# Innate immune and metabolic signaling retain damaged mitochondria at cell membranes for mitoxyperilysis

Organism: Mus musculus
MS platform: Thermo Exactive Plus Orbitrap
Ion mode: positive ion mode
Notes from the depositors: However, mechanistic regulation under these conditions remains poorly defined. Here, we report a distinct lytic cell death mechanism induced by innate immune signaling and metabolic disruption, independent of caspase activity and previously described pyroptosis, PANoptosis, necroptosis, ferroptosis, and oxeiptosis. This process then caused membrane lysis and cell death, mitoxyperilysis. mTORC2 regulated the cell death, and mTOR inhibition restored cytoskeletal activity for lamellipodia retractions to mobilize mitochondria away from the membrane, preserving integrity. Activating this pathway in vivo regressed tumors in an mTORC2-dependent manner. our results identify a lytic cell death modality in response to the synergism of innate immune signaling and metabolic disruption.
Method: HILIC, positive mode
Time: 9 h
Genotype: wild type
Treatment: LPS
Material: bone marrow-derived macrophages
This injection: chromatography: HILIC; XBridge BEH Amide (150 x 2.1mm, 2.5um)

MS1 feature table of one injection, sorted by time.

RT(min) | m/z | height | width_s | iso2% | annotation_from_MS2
17.93 | 186.912 | 6.1e6 | 29 | - |
17.93 | 596.927 | 5.3e6 | 27 | - |
17.93 | 492.942 | 5.3e6 | 25 | - |
17.93 | 678.928 | 5.0e6 | 31 | - |
17.93 | 760.930 | 4.2e6 | 34 | 5 |
17.96 | 555.966 | 6.0e6 | 63 | - |
17.96 | 514.966 | 4.7e6 | 31 | - |
18.00 | 314.019 | 2.2e7 | 14 | 1 |
18.00 | 150.014 | 2.1e7 | 14 | - |
18.00 | 560.028 | 6.8e6 | 16 | 4 |
18.00 | 478.025 | 6.2e6 | 16 | - |
18.00 | 596.969 | 5.7e6 | 63 | - |
18.00 | 396.022 | 4.8e6 | 14 | - |
18.00 | 642.030 | 4.1e6 | 16 | - |
18.04 | 637.968 | 5.2e6 | 57 | - |
18.04 | 678.970 | 4.6e6 | 31 | - |
18.08 | 260.026 | 6.7e6 | 9 | - |
18.08 | 424.032 | 5.3e6 | 11 | - |
18.08 | 238.045 | 4.3e6 | 9 | - |
18.08 | 670.041 | 3.9e6 | 9 | - |
18.08 | 342.029 | 3.7e6 | 9 | - |
18.08 | 719.971 | 3.6e6 | 47 | - |
18.23 | 220.067 | 1.5e7 | 14 | - |
18.23 | 384.072 | 1.2e7 | 14 | - |
18.23 | 198.085 | 8.7e6 | 14 | - | Citrulline, C6H13N3O3 [M+Na]+
18.23 | 802.015 | 8.3e6 | 54 | - |
18.23 | 884.018 | 5.9e6 | 50 | - |
18.23 | 548.079 | 5.5e6 | 14 | - |
18.23 | 630.080 | 5.4e6 | 14 | - |
18.23 | 466.075 | 3.8e6 | 14 | - |
18.23 | 302.069 | 3.7e6 | 14 | - |
18.23 | 802.517 | 3.6e6 | 54 | - |
18.34 | 164.920 | 2.4e7 | 9 | - |
18.34 | 246.923 | 1.0e7 | 9 | - |
18.34 | 328.926 | 9.4e6 | 9 | - |
18.34 | 585.972 | 6.7e6 | 9 | - |
18.34 | 410.929 | 6.5e6 | 9 | - |
18.34 | 492.932 | 5.7e6 | 9 | - |
18.34 | 626.973 | 5.5e6 | 9 | - |
18.34 | 667.975 | 5.2e6 | 11 | - |
18.34 | 574.934 | 5.0e6 | 9 | - |
18.34 | 656.937 | 4.7e6 | 9 | - |
18.34 | 738.940 | 3.9e6 | 9 | - |
18.34 | 708.975 | 3.8e6 | 9 | - |
18.42 | 225.034 | 3.8e6 | 9 | - |
18.45 | 203.052 | 6.5e6 | 11 | - |
18.57 | 720.013 | 4.8e6 | 59 | - |
18.91 | 352.004 | 1.2e7 | 190 | - |
18.95 | 469.127 | 4.0e6 | 14 | - |
19.02 | 268.998 | 6.2e8 | 197 | 1 |
19.02 | 186.995 | 2.0e8 | 199 | 1 |
19.02 | 351.000 | 1.3e8 | 188 | - |
19.10 | 104.992 | 2.2e8 | 220 | - |
19.29 | 568.183 | 1.1e7 | 11 | 5 |
19.33 | 360.956 | 6.2e6 | 76 | - |
19.48 | 244.953 | 1.3e7 | 30 | 30 |
19.52 | 207.972 | 5.6e6 | 44 | - |
19.56 | 278.953 | 7.5e6 | 88 | - |
19.56 | 80.948 | 4.4e6 | 35 | - |
19.56 | 185.990 | 3.6e6 | 49 | - |
19.63 | 635.139 | 1.4e7 | 12 | - |
19.63 | 657.121 | 8.3e6 | 12 | 8 |
19.63 | 679.102 | 7.0e6 | 12 | - |
19.63 | 701.084 | 3.8e6 | 12 | - |
19.67 | 613.157 | 1.4e7 | 12 | 6 |
19.67 | 307.082 | 9.3e6 | 12 | - |
19.83 | 771.261 | 3.6e6 | 12 | 10 |
19.87 | 234.144 | 3.7e6 | 14 | - |
19.98 | 392.042 | 4.0e6 | 23 | - |
20.02 | 228.037 | 1.3e7 | 31 | - |
20.02 | 310.039 | 8.0e6 | 26 | 1 |
20.10 | 275.171 | 4.8e6 | 12 | - |
20.38 | 155.974 | 1.1e7 | 61 | 8 |
20.38 | 197.001 | 4.2e6 | 33 | - |
20.42 | 206.055 | 2.6e7 | 45 | 1 |
20.50 | 730.235 | 5.1e6 | 12 | 8 | C26H45NNaO21+
20.54 | 131.118 | 8.8e6 | 17 | - | 1-Piperazineethanol, C6H14N2O [M+H]+
20.54 | 276.155 | 3.7e6 | 26 | - | C11H21N3O5 [M+H]+
20.58 | 246.155 | 2.2e7 | 17 | - | C9H20N5O3+
20.66 | 184.073 | 1.3e8 | 33 | 1 | C5H15NO4P+
20.70 | 275.171 | 9.3e6 | 12 | 1 |
20.74 | 234.144 | 3.6e6 | 14 | - |
20.78 | 204.134 | 3.8e6 | 17 | - |
20.81 | 156.077 | 1.0e7 | 79 | 1 | histidine, C6H9N3O2 [M+H]+
20.85 | 218.149 | 5.3e7 | 14 | 1 | C9H20N3O3+
21.49 | 232.140 | 3.6e6 | 19 | - | C8H18N5O3+
21.57 | 197.001 | 4.4e6 | 55 | - |
21.62 | 155.974 | 1.2e7 | 53 | - |
21.66 | 204.134 | 1.7e7 | 17 | 1 |
21.98 | 203.150 | 4.8e6 | 41 | 10 |
22.02 | 399.143 | 1.3e7 | 20 | 4 | S-adenosyl-L-methionine, C15H22N6O5S [M+H]+
22.06 | 260.196 | 6.5e6 | 10 | - | C12H26N3O3+
22.30 | 161.128 | 1.9e7 | 14 | - |
22.30 | 144.102 | 1.1e7 | 14 | - | C7H14NO2+
22.30 | 157.170 | 4.6e6 | 36 | - |
22.34 | 189.159 | 6.6e6 | 24 | 2 | C9H21N2O2+
22.42 | 147.113 | 6.4e7 | 19 | - |
22.42 | 130.086 | 4.8e7 | 19 | - | C6H12NO2+
22.42 | 84.081 | 6.4e6 | 19 | - |
22.42 | 169.095 | 5.4e6 | 21 | - |
22.42 | 148.116 | 4.1e6 | 19 | - |
22.46 | 175.119 | 2.1e8 | 21 | - | Arginine, C6H14N4O2 [M+H]+
22.46 | 127.098 | 4.0e6 | 24 | - | C5H11N4+
22.54 | 130.097 | 7.4e6 | 26 | - |
22.78 | 325.159 | 1.8e7 | 15 | 1 |
22.90 | 487.212 | 5.1e6 | 12 | 3 | C18H35N2O13+
23.75 | 60.045 | 7.5e6 | 49 | - |
25.50 | 89.060 | 2.6e7 | 41 | - |
26.14 | 343.144 | 1.4e7 | 63 | - |
27.87 | 184.045 | 5.1e6 | 135 | - |
28.35 | 142.035 | 1.8e7 | 137 | 15 |
28.35 | 160.045 | 6.4e6 | 137 | 14 |
28.43 | 124.024 | 1.6e7 | 120 | 15 |
30.93 | 98.975 | 6.0e6 | 215 | - |
31.13 | 140.002 | 4.1e6 | 217 | - |
31.73 | 158.012 | 6.3e6 | 442 | - |
38.79 | 314.304 | 4.1e6 | 803 | - | C19H40NO2+
41.13 | 271.262 | 5.0e6 | 692 | - | C17H35O2+
41.66 | 60.045 | 3.6e7 | 543 | - |
43.28 | 139.123 | 4.1e6 | 42 | - |
